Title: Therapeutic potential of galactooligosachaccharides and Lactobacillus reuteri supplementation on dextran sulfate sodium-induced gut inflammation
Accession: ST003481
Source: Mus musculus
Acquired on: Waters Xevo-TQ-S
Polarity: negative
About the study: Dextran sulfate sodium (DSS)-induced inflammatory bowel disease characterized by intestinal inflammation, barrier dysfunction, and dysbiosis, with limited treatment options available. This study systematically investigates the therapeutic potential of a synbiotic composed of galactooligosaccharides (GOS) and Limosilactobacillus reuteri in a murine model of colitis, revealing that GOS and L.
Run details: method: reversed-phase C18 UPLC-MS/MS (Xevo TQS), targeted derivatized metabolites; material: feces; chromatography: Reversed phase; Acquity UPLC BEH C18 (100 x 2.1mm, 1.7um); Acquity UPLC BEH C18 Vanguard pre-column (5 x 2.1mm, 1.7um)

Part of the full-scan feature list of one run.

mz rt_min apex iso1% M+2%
530.100 10.71 2.9e5 - -
306.120 10.74 5.4e3 - -
530.100 10.76 2.8e5 - -
530.100 10.79 2.4e5 - -
526.100 10.79 6.7e4 - -
530.100 10.84 4.3e5 - -
530.100 10.89 5.0e5 - -
306.120 10.89 1.8e4 - -
318.130 10.89 1.2e4 - -
530.100 10.95 1.6e7 - -
526.100 10.95 6.6e4 - -
308.120 10.99 1.0e6 - -
306.120 10.99 5.0e5 - -
530.100 11.02 3.6e5 - -
526.100 11.05 1.6e6 - -
530.100 11.06 2.5e5 - -
318.130 11.06 1.0e4 - -
530.100 11.12 5.9e5 - -
530.100 11.13 8.0e5 - -
526.100 11.13 2.4e7 - -
530.100 11.14 7.0e5 - -
308.120 11.15 4.8e3 - -
530.100 11.16 3.1e5 - -
306.120 11.18 3.1e3 - -
318.130 11.20 6.1e3 - -
530.100 11.21 3.1e5 - -
306.120 11.23 1.8e4 - -
530.100 11.25 2.3e5 - -
308.120 11.28 1.0e4 - -
306.120 11.28 3.6e4 - -
